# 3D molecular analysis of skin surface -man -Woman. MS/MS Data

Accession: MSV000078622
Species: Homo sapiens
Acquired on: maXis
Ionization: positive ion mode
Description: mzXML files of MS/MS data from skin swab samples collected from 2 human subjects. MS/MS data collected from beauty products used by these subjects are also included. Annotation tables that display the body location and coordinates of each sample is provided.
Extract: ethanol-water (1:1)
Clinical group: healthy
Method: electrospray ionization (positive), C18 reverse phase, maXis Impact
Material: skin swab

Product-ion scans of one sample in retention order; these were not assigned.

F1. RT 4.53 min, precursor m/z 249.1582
ProductMz:
107.019,119.086,147.115,166.842,171.074,175.077,175.104,179.025,189.125,189.155,200.848,204.036,207.003,211.034,219.988,229.113,232.074,233.115,240.104,241.110,243.117,247.131
intensity:
22.5,26.6,18.9,17.7,22.5,26.0,24.8,20.1,32.5,24.8,18.3,13.0,21.9,30.2,17.2,23.7,19.5,16.6,33.7,36.7,25.4,100.0

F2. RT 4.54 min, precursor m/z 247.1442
ProductMz:
104.022,147.112,149.052,157.997,171.126,187.153,188.149,203.099,204.090,205.152,216.065,225.097,245.110
intensity:
67.2,41.0,59.0,88.5,18.0,96.7,95.1,75.4,37.7,52.4,83.6,100.0,93.5

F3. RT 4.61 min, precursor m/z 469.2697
ProductMz:
84.048,95.042,145.101,163.044,197.126,227.126,229.101,270.067,285.199,308.123,328.940,339.043,367.251,379.866,406.166,414.300,426.841,437.144,441.227,443.315,467.255,467.323
intensity:
42.8,42.8,43.8,58.1,50.5,54.3,52.4,42.8,42.8,47.6,44.8,49.5,46.7,49.5,43.8,41.9,48.6,43.8,48.6,43.8,100.0,47.6

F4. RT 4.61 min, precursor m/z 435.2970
ProductMz:
95.081,167.100,208.050,211.101,300.085,313.213,319.200,320.164,343.130,346.167,367.041,377.133,378.123,397.223,400.243,403.399,408.157,410.263,412.131,415.247,417.270,433.255
intensity:
34.0,25.7,26.4,30.6,34.7,30.6,37.5,29.2,28.5,29.9,31.2,34.0,26.4,30.6,27.1,32.6,33.3,30.6,25.7,34.0,33.3,100.0

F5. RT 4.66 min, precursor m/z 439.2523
ProductMz:
95.085,95.952,125.079,137.060,137.100,163.141,236.932,253.149,263.103,282.015,293.162,324.978,328.172,358.188,376.244,393.215,406.085,423.242,436.259,437.210,437.259,437.310
intensity:
57.9,51.3,75.0,48.7,55.3,55.3,67.1,59.2,55.3,48.7,50.0,46.1,52.7,54.0,47.4,50.0,47.4,52.7,93.5,100.0,93.5,72.4

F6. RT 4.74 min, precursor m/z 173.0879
ProductMz:
116.071,122.011,130.008,130.096,132.006,171.139
intensity:
100.0,98.3,89.8,57.6,71.2,45.8

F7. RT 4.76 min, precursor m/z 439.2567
ProductMz:
133.087,135.002,210.924,225.154,233.070,273.074,277.220,297.162,348.184,356.120,379.106,381.190,381.279,387.667,418.775,421.234,423.226,424.250,425.292,436.276,437.216,437.275
intensity:
60.6,66.6,74.2,66.6,81.8,51.5,77.3,54.5,69.7,54.5,74.2,68.2,59.1,100.0,60.6,53.0,68.2,95.4,54.5,81.8,84.8,74.2

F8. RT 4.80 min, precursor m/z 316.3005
ProductMz:
137.170,171.108,175.151,183.185,199.151,200.876,203.085,223.176,240.021,245.125,254.076,255.105,262.255,263.766,272.055,279.195,279.228,280.200,280.266,281.271,283.099,298.268
intensity:
45.5,60.3,48.9,52.3,54.6,45.5,52.3,65.9,61.4,50.0,55.7,53.4,59.1,54.6,55.7,77.3,51.1,53.4,64.8,48.9,62.5,100.0

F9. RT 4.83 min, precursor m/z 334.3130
ProductMz:
120.066,126.141,133.101,135.076,225.226,231.033,232.144,240.246,243.002,259.087,265.080,280.271,285.061,293.793,298.276,308.829,314.287,315.075,315.202,316.231,316.281,317.285
intensity:
23.5,18.7,19.8,23.5,19.8,29.9,21.9,20.3,19.3,28.4,29.9,24.1,20.9,35.8,46.0,24.6,33.7,19.8,24.1,23.5,100.0,47.1

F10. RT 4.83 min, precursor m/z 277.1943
ProductMz:
108.958,133.066,149.132,169.123,184.207,188.038,189.090,229.101,231.929,232.090,232.175,234.235,257.252,258.156,259.158,261.148,265.073,275.097,275.127,275.170
intensity:
64.1,64.1,48.4,68.8,53.1,78.1,70.3,79.7,40.6,65.6,89.1,57.8,68.8,100.0,78.1,75.0,42.2,78.1,64.1,56.2

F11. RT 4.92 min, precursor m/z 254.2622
ProductMz:
111.079,112.931,149.130,155.166,175.146,193.120,200.003,206.040,211.987,219.198,220.024,236.244,237.177,238.187,239.156,252.175
intensity:
88.1,26.9,40.3,76.1,58.2,53.7,100.0,56.7,59.7,50.7,73.1,59.7,47.8,53.7,31.4,91.1

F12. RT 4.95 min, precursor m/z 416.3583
ProductMz:
133.109,147.151,153.093,191.063,205.087,219.145,270.054,294.687,297.243,309.263,329.164,335.225,360.237,363.702,374.136,377.014,380.185,393.398,398.276,399.227,400.144,400.226
intensity:
66.3,57.5,53.8,53.8,65.0,56.2,83.7,57.5,51.3,72.5,82.5,66.3,52.5,67.5,68.8,66.3,53.8,62.5,60.0,52.5,71.2,100.0

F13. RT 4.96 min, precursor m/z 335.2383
ProductMz:
91.055,97.102,137.056,147.090,147.119,163.088,165.030,179.148,201.082,205.084,219.074,227.060,228.105,232.766,280.267,286.744,297.001,314.675,316.298,328.215,333.163,333.210
intensity:
34.7,39.8,49.0,34.7,43.9,40.8,48.0,56.1,44.9,48.0,39.8,62.2,54.1,34.7,50.0,46.9,34.7,65.3,54.1,53.0,39.8,100.0

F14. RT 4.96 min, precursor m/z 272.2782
ProductMz:
105.070,112.101,119.084,145.099,149.096,191.043,203.193,211.199,213.095,224.265,229.086,230.250,239.200,240.200,246.036,254.253,254.870,255.249
intensity:
50.0,14.9,32.4,35.1,38.6,25.4,33.3,36.8,37.7,27.2,13.2,35.1,39.5,31.6,10.5,100.0,21.1,72.8

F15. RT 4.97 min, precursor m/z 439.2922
ProductMz:
143.109,181.133,227.127,251.157,259.225,275.189,282.129,283.156,321.272,324.157,345.209,349.151,353.018,356.808,361.231,394.345,405.224,419.244,433.221,437.197,437.247,437.290
intensity:
38.4,32.8,66.4,34.4,36.8,35.2,50.4,40.8,32.0,28.0,37.6,25.6,29.6,25.6,36.0,38.4,33.6,33.6,28.0,31.2,100.0,31.2

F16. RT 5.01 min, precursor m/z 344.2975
ProductMz:
105.029,107.050,135.009,147.861,183.174,201.083,219.101,225.916,227.135,227.198,241.231,245.072,245.101,259.103,285.206,287.202,288.070,288.120,310.983,325.197,326.933,327.206
intensity:
54.5,45.4,46.6,47.7,50.0,42.0,52.3,71.6,42.0,44.3,54.5,50.0,44.3,50.0,100.0,37.5,38.6,42.0,40.9,47.7,51.1,55.7

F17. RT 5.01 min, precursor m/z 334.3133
ProductMz:
132.083,135.006,148.111,161.132,165.091,223.095,240.993,247.114,252.259,263.004,264.727,277.101,277.168,281.267,298.274,304.966,316.280,316.286,317.680,319.235,330.794,332.320
intensity:
55.6,59.2,45.7,51.8,46.9,51.8,51.8,46.9,48.1,56.8,45.7,56.8,66.6,49.4,61.7,55.6,100.0,56.8,66.6,43.2,63.0,49.4

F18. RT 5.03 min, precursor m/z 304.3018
ProductMz:
121.110,123.117,189.128,210.803,229.188,238.243,238.267,239.266,239.894,246.964,247.164,247.994,250.257,256.263,260.123,268.264,269.266,270.286,286.275,287.276,288.877,289.788
intensity:
5.1,5.4,4.7,6.2,5.1,8.2,4.9,4.8,5.0,4.8,5.8,4.9,7.3,8.3,5.3,57.0,15.9,5.2,100.0,17.9,5.6,5.1

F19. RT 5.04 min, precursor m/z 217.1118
ProductMz:
80.951,89.059,141.090,146.057,174.946,174.993,176.000,185.083,197.047,199.137,208.107,215.048,215.083
intensity:
39.3,100.0,67.2,8.2,88.6,62.3,55.7,65.6,68.9,45.9,91.8,78.7,49.2

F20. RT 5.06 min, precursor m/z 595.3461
ProductMz:
125.102,185.115,193.136,209.142,224.131,237.174,247.136,249.111,267.157,273.136,277.097,292.151,311.215,334.180,337.206,377.995,381.225,411.218,433.258,561.320,592.412,593.322
intensity:
62.7,64.0,100.0,61.3,61.3,76.0,66.7,60.0,61.3,69.3,65.3,66.7,68.0,61.3,72.0,60.0,70.7,61.3,64.0,80.0,85.3,73.3

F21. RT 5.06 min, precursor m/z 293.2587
ProductMz:
102.105,121.068,142.115,151.112,160.082,160.134,166.128,167.066,190.010,219.097,229.996,252.132,268.026,273.153,273.186,291.158,291.209
intensity:
21.7,29.7,18.8,42.7,37.0,100.0,31.9,8.7,31.2,34.8,36.2,32.6,27.5,31.9,28.3,32.6,11.6

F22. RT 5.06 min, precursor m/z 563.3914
ProductMz:
107.087,125.097,178.121,228.105,229.143,247.089,268.157,306.159,347.179,363.221,365.213,369.225,409.916,421.256,472.936,486.588,491.345,495.274,545.209,545.288,561.330,561.688
intensity:
29.2,40.3,34.0,31.2,31.2,37.5,35.4,29.9,35.4,34.7,31.2,30.6,31.9,30.6,39.6,44.4,29.9,30.6,30.6,31.2,100.0,38.2

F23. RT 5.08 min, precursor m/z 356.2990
ProductMz:
121.913,125.102,155.046,156.965,189.018,189.785,201.048,203.147,213.182,223.068,223.205,227.057,243.213,250.715,257.938,275.242,291.060,295.069,295.189,297.169,297.207,312.283
intensity:
38.9,61.1,33.6,28.3,27.4,34.5,27.4,44.2,37.1,30.1,36.3,28.3,35.4,34.5,39.8,33.6,43.4,30.1,35.4,35.4,100.0,43.4

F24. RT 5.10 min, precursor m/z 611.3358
ProductMz:
109.027,129.917,143.109,162.093,180.132,225.118,247.179,281.130,298.168,331.185,381.345,385.155,391.890,445.332,530.724,542.948,555.343,594.436,595.290,603.299,608.472,609.324
intensity:
45.4,48.5,44.5,42.4,43.5,62.6,42.4,42.4,45.4,42.4,53.5,48.5,59.6,47.5,53.5,47.5,45.4,46.5,46.5,48.5,41.4,100.0

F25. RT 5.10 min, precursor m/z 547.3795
ProductMz:
131.083,167.104,170.105,235.149,236.127,247.148,261.189,262.184,304.924,305.125,353.799,359.241,387.232,412.046,426.926,428.289,433.286,452.538,481.277,529.333,534.826,545.331
intensity:
43.7,60.4,46.9,46.9,54.1,40.6,44.8,54.1,43.7,41.7,51.0,100.0,91.6,51.0,45.8,44.8,46.9,41.7,51.0,99.0,41.7,89.6

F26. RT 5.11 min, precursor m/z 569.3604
ProductMz:
103.056,109.106,143.106,185.129,205.078,239.152,281.090,287.158,295.155,354.390,405.091,421.238,432.756,439.293,450.217,526.373,526.492,528.992,566.295,566.352,567.341,567.349
intensity:
60.0,51.1,65.6,44.5,45.5,45.5,51.1,45.5,44.5,56.7,48.9,47.8,44.5,61.1,48.9,48.9,45.5,57.8,52.2,45.5,48.9,100.0

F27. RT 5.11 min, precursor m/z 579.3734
ProductMz:
125.095,133.089,158.964,165.055,235.097,242.168,267.163,305.202,319.224,320.185,353.286,393.231,421.156,503.841,519.315,537.227,562.357,571.669,576.310,577.319,577.337,577.370
intensity:
34.1,44.2,49.6,33.3,34.1,33.3,41.1,35.7,35.7,34.1,31.8,34.1,37.2,31.0,32.6,31.0,39.5,34.9,34.9,63.6,100.0,35.7

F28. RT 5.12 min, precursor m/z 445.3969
ProductMz:
133.071,161.139,177.042,180.009,194.064,198.090,255.092,261.151,288.951,299.213,325.254,329.037,353.312,357.187,371.208,389.271,407.249,429.117,429.228,443.232,443.347,443.407
intensity:
87.5,100.0,92.9,67.9,69.7,73.2,91.1,89.3,73.2,64.3,76.8,82.2,84.0,69.7,84.0,84.0,75.0,66.1,64.3,69.7,64.3,85.7

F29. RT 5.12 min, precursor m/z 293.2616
ProductMz:
141.069,149.855,160.129,161.134,192.200,193.103,195.030,241.203,243.095,251.122,255.270,257.133,257.165,273.205,274.219,275.160,284.275,287.178,291.117,291.158,291.188,291.243
intensity:
70.0,67.1,100.0,64.3,80.0,65.7,55.7,57.1,67.1,57.1,58.6,74.3,61.4,72.8,80.0,62.8,64.3,57.1,68.5,70.0,58.6,61.4

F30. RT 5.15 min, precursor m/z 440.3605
ProductMz:
118.026,133.101,148.091,161.101,177.127,188.084,192.129,195.999,224.057,293.247,306.933,323.144,377.125,379.231,395.243,395.722,397.136,399.237,410.170,425.313,437.252,438.131
intensity:
73.8,70.5,70.5,55.7,59.0,63.9,77.0,63.9,73.8,60.7,83.6,65.6,70.5,55.7,70.5,75.4,80.3,100.0,93.4,77.0,77.0,59.0

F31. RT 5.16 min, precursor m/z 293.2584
ProductMz:
122.091,125.095,135.117,140.108,149.013,160.133,172.005,179.801,191.040,197.036,210.226,213.185,218.162,241.151,250.114,256.793,262.255,272.102,273.229,275.173,279.198,291.189
intensity:
22.0,51.4,100.0,45.6,80.9,79.4,85.3,29.4,54.4,75.0,50.0,45.6,64.7,57.3,54.4,16.2,54.4,45.6,52.9,45.6,76.4,52.9

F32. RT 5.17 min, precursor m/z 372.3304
ProductMz:
75.046,95.002,102.024,117.056,123.093,147.066,189.065,207.052,221.029,227.042,253.216,254.248,255.250,273.176,279.125,280.984,285.280,304.167,313.213,314.219,349.155,370.190
intensity:
21.5,19.5,20.7,18.7,18.7,19.1,23.6,24.0,18.3,20.3,63.8,80.9,22.4,18.3,22.8,18.3,18.3,20.7,100.0,48.8,20.7,19.9

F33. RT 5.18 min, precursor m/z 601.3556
ProductMz:
101.062,107.085,140.123,171.119,184.126,191.109,211.112,269.926,341.172,353.093,360.245,375.211,377.056,383.050,413.217,429.167,431.211,485.084,527.270,581.327,583.320,584.373
intensity:
62.1,50.5,60.0,53.7,46.3,45.3,52.6,60.0,58.9,49.5,45.3,52.6,48.4,48.4,100.0,49.5,51.6,53.7,66.3,63.1,56.8,46.3

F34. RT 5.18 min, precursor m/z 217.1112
ProductMz:
140.887,153.083,159.027,177.002,191.184,214.110,215.218
intensity:
70.1,71.6,44.8,64.2,59.7,100.0,50.7

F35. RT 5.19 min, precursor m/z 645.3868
ProductMz:
127.113,191.118,227.122,295.190,338.234,353.291,469.278,498.571,514.336,516.359,519.301,524.285,542.254,577.935,587.813,610.319,614.729,623.538,631.364,639.254,643.326,645.395
intensity:
75.4,80.3,70.5,75.4,70.5,78.7,72.1,100.0,88.5,73.7,75.4,72.1,75.4,70.5,80.3,80.3,70.5,83.6,72.1,72.1,81.9,80.3

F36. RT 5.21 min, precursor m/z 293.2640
ProductMz:
128.059,139.114,143.128,160.133,161.129,171.098,171.866,193.125,195.107,197.825,219.103,221.120,246.058,260.149,273.204,283.149,291.145,291.201,291.230
intensity:
27.1,21.4,18.4,100.0,13.3,19.4,14.3,28.6,17.3,13.8,21.4,21.9,17.3,25.5,27.1,20.4,28.1,21.9,27.1

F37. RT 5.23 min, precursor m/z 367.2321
ProductMz:
109.100,121.037,143.106,165.056,165.084,227.063,267.157,283.984,308.255,309.255,310.047,346.701,349.277,359.738,365.129,365.195,365.223
intensity:
51.2,45.2,50.0,52.4,53.6,42.9,27.4,75.0,20.2,44.1,14.3,32.1,42.9,57.1,100.0,63.1,63.1

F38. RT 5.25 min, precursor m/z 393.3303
ProductMz:
126.052,149.020,167.040,179.041,191.880,207.043,245.153,249.083,268.262,269.263,271.760,275.156,276.972,289.185,290.245,295.716,340.658,355.287,358.166,365.864,390.808,391.211
intensity:
41.1,38.3,40.2,43.9,44.9,44.9,36.5,44.9,60.8,57.9,41.1,43.0,41.1,47.7,100.0,45.8,45.8,75.7,40.2,44.9,52.3,39.3

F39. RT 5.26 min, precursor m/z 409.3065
ProductMz:
157.939,199.030,205.937,232.244,249.064,257.044,259.100,268.261,300.020,307.222,308.196,348.214,351.285,353.275,356.654,357.191,363.291,367.148,373.278,406.912,407.233,407.326
intensity:
43.3,61.2,53.7,71.7,44.8,59.7,40.3,55.2,49.2,55.2,95.5,62.7,47.8,68.6,77.6,77.6,53.7,58.2,67.2,55.2,100.0,43.3

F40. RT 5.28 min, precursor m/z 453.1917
ProductMz:
183.090,195.177,210.104,217.137,236.788,242.909,243.998,267.157,279.201,298.673,306.214,323.226,354.331,365.228,391.276,395.199,417.237,419.675,433.833,449.512,451.219,451.269
intensity:
59.2,55.3,61.8,56.6,55.3,52.6,59.2,55.3,52.6,76.3,71.1,57.9,100.0,60.6,48.7,64.5,59.2,52.6,47.4,47.4,50.0,84.2

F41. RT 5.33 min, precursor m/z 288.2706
ProductMz:
106.084,109.100,113.057,129.039,147.100,163.113,184.923,187.056,238.254,249.155,253.189,256.164,267.196,270.148,270.281,286.312
intensity:
53.4,84.5,100.0,75.9,53.4,60.3,55.2,65.5,65.5,81.0,65.5,81.0,58.6,34.5,70.6,43.1

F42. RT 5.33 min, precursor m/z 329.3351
ProductMz:
139.111,149.062,183.098,197.050,215.039,217.105,238.995,239.109,257.309,263.149,267.258,268.265,269.259,279.165,283.132,287.158,289.161,306.124,311.221,323.362,327.195,327.334
intensity:
26.4,38.7,29.0,36.1,40.0,25.2,26.4,25.8,28.4,43.2,30.3,100.0,26.4,25.2,31.6,25.2,26.4,28.4,25.8,31.0,28.4,25.8

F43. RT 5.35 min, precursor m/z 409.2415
ProductMz:
79.893,174.788,175.103,201.169,235.024,246.192,259.154,267.115,269.109,293.308,312.265,323.151,330.165,361.166,365.186,372.674,377.121,383.423,388.078,395.234,407.240,407.281
intensity:
58.6,59.7,50.6,55.2,51.7,50.6,54.0,48.3,43.7,56.3,43.7,48.3,50.6,50.6,47.1,59.7,42.5,46.0,49.4,55.2,100.0,65.5

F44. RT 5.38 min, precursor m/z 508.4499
ProductMz:
100.078,131.086,132.097,142.023,161.131,167.035,167.074,170.115,184.136,214.159,231.135,275.202,314.132,348.199,351.202,354.106,449.787,461.280,467.826,505.272,505.312,506.316
intensity:
62.0,88.7,52.1,66.2,62.0,73.2,52.1,62.0,64.8,59.1,59.1,73.2,69.0,88.7,60.5,59.1,69.0,66.2,53.5,56.4,73.2,100.0

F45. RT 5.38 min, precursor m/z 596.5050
ProductMz:
103.910,119.090,144.115,156.086,177.895,190.095,209.119,217.131,249.139,256.171,282.992,331.109,333.162,351.161,353.185,355.193,403.139,511.338,557.324,593.318,594.335,594.387
intensity:
86.2,61.3,61.3,68.8,61.3,62.5,76.3,66.3,66.3,57.5,87.5,58.8,60.0,56.3,80.0,61.3,58.8,60.0,56.3,87.5,73.8,100.0

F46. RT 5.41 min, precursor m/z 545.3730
ProductMz:
92.045,138.101,175.193,195.141,221.114,245.113,274.951,294.830,296.198,311.165,377.264,381.368,406.249,411.214,415.422,417.257,434.198,510.276,519.247,529.308,543.138,543.340
intensity:
81.5,100.0,83.3,72.2,90.7,88.9,83.3,90.7,75.9,74.1,87.0,81.5,72.2,72.2,70.4,85.2,74.1,87.0,75.9,81.5,92.6,74.1

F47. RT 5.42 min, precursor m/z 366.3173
ProductMz:
122.040,128.989,150.931,171.045,183.109,225.163,249.139,252.828,283.169,293.935,303.192,345.319,346.245,348.210,348.254,349.228,349.306,350.211,350.244,353.230,357.157,362.245
intensity:
62.3,65.6,67.2,59.0,54.1,62.3,96.7,59.0,54.1,90.1,72.1,47.5,67.2,82.0,68.8,77.0,57.4,73.8,65.6,95.1,59.0,100.0

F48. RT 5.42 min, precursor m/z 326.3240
ProductMz:
139.020,153.019,153.171,219.206,223.913,233.915,236.056,253.084,265.180,267.219,268.274,271.261,279.284,285.283,286.292,292.828,306.984,307.194,308.290,309.237,309.295,324.168
intensity:
18.0,12.3,28.0,12.8,21.3,13.3,20.4,21.3,16.6,20.4,17.1,10.0,19.0,100.0,17.5,19.0,20.4,13.3,20.8,15.2,19.0,16.6

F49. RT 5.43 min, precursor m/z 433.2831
ProductMz:
135.080,136.084,157.927,167.854,191.076,200.045,207.069,207.923,223.068,232.144,233.124,237.148,238.143,300.143,357.191,369.255,386.836,399.260,400.685,415.199,431.242,431.277
intensity:
25.0,24.4,23.9,25.0,29.0,23.9,30.7,25.0,38.1,29.5,25.0,100.0,28.4,25.6,23.9,27.3,27.8,25.6,25.6,25.6,63.6,30.1

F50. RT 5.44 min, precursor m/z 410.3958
ProductMz:
93.945,95.085,111.117,121.103,123.111,125.131,222.163,230.141,339.340,350.350,351.217,353.155,353.249,354.308,357.187,364.985,370.200,373.239,376.302,382.162,393.351,407.747
intensity:
95.3,76.6,75.0,60.9,79.7,65.6,59.4,100.0,65.6,67.2,68.8,67.2,70.3,60.9,90.6,75.0,68.8,64.1,78.1,79.7,95.3,62.5

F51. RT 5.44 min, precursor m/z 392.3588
ProductMz:
125.093,147.114,149.022,167.033,195.110,205.089,209.145,239.786,243.030,263.077,271.993,293.172,297.069,307.061,317.201,333.921,349.146,359.255,373.239,376.248,377.264,390.285
intensity:
61.0,76.3,81.4,47.5,79.7,71.2,71.2,39.0,91.6,100.0,79.7,71.2,66.1,91.6,52.6,28.8,50.9,76.3,56.0,57.7,71.2,45.8

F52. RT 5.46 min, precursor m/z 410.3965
ProductMz:
128.062,151.112,161.132,167.128,187.980,288.087,305.080,314.160,343.267,345.168,349.149,352.158,363.045,369.186,376.140,376.322,390.175,391.276,394.278,394.373,399.698,408.252
intensity:
56.3,62.5,73.7,58.7,61.3,73.7,68.7,60.0,82.5,97.5,60.0,58.7,53.7,62.5,55.0,77.5,61.3,73.7,53.7,53.7,53.7,100.0

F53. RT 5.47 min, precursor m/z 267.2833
ProductMz:
84.088,124.120,131.004,163.100,173.137,223.113,224.137,228.078,229.227,233.161,239.158,247.246,265.102,265.140,265.183,265.216
intensity:
37.1,52.8,47.2,46.1,71.9,65.2,61.8,15.7,29.2,53.9,34.8,36.0,40.5,100.0,29.2,16.9

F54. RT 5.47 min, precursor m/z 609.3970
ProductMz:
131.074,213.120,237.079,265.144,283.250,294.093,303.134,309.101,349.199,353.242,370.267,385.238,391.214,419.171,424.185,458.993,485.009,516.223,520.342,593.306,607.346,607.673
intensity:
61.7,48.9,48.9,55.3,56.4,53.2,51.1,56.4,47.9,44.7,52.1,50.0,61.7,54.2,45.8,47.9,44.7,46.8,57.4,58.5,100.0,52.1

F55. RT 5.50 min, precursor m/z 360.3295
ProductMz:
124.033,130.078,132.104,132.880,163.110,221.055,246.095,255.226,257.715,279.019,293.131,299.114,318.183,325.179,340.213,341.304,343.247,344.215,347.223,352.434,358.290,358.324
intensity:
55.6,65.1,98.4,60.3,61.9,84.1,77.8,52.4,61.9,82.6,73.0,61.9,82.6,69.8,66.7,63.5,100.0,55.6,90.5,65.1,41.3,73.0

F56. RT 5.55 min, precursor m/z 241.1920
ProductMz:
107.877,111.083,121.066,121.103,133.089,151.112,162.002,163.080,167.110,203.175,215.101,216.068,216.173
intensity:
11.1,64.8,66.7,87.1,77.8,81.5,53.7,100.0,87.1,77.8,68.5,94.4,66.7

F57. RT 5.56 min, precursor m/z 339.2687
ProductMz:
135.009,135.842,153.127,155.034,155.150,189.169,199.047,203.051,206.131,244.992,256.235,266.868,268.072,272.029,299.167,305.105,317.070,317.178,320.303,321.237,337.106,337.250
intensity:
7.0,8.1,8.8,10.2,7.7,8.6,6.5,6.1,7.9,6.8,7.0,7.5,5.6,7.7,13.5,6.7,9.5,6.1,7.5,7.0,100.0,8.9

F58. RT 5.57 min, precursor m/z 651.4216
ProductMz:
97.065,131.095,139.074,152.144,170.136,174.073,236.136,251.185,323.137,336.217,337.105,338.092,340.100,364.149,405.208,427.240,435.303,617.420,648.355,648.424,649.356,649.431
intensity:
24.5,28.1,26.0,27.1,31.8,27.1,27.6,33.9,24.5,24.0,100.0,31.2,24.0,26.0,24.5,28.1,24.0,24.5,29.2,28.1,57.3,35.9

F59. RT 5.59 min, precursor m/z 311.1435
ProductMz:
105.070,125.097,139.107,142.939,142.964,147.107,170.157,189.164,196.961,214.139,222.902,223.131,245.967,251.169,265.213,267.125,267.154,268.274,273.176,275.199,278.242,293.204
intensity:
46.2,44.7,33.3,100.0,43.2,9.1,23.5,37.9,18.2,19.7,15.9,31.1,40.1,37.9,7.6,37.9,28.0,23.5,28.0,31.8,32.6,55.3

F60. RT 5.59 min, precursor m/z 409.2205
ProductMz:
107.929,121.049,144.065,165.127,189.090,201.144,201.924,223.131,301.207,303.903,318.127,321.169,350.081,361.265,365.137,366.184,369.715,372.218,379.184,386.231,390.167,391.710
intensity:
81.0,67.3,74.1,72.4,98.3,65.5,65.5,82.7,87.9,75.9,75.9,93.1,72.4,89.7,67.3,72.4,72.4,84.5,82.7,77.6,100.0,79.3

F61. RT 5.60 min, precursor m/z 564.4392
ProductMz:
95.085,171.098,180.953,207.161,211.101,233.119,264.102,283.256,293.213,311.176,348.144,348.192,351.169,358.211,381.252,447.263,495.222,503.163,505.299,525.480,557.245,562.346
intensity:
74.6,74.6,71.4,71.4,71.4,95.2,68.3,74.6,69.8,77.8,71.4,85.7,76.2,79.4,69.8,68.3,84.1,88.9,73.0,71.4,69.8,100.0

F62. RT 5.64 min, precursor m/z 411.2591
ProductMz:
115.042,125.060,211.063,231.136,235.177,242.999,255.859,264.879,328.258,337.119,339.124,343.130,353.062,355.073,359.233,367.365,389.188,395.274,399.706,408.310,409.196,409.272
intensity:
66.0,84.9,77.3,67.9,81.2,100.0,86.8,75.5,60.4,62.3,71.7,83.0,98.1,79.2,81.2,66.0,81.2,62.3,86.8,64.2,73.6,77.3

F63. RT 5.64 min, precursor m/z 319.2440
ProductMz:
81.950,99.083,108.075,143.965,167.107,185.994,187.081,196.054,211.170,224.074,233.125,237.113,244.889,261.029,282.795,287.192,300.265,301.207,303.234,306.117,307.738,317.323
intensity:
70.5,67.2,73.8,65.6,65.6,70.5,100.0,98.4,70.5,83.6,68.8,73.8,91.8,81.9,55.7,60.7,77.0,70.5,67.2,68.8,55.7,85.3
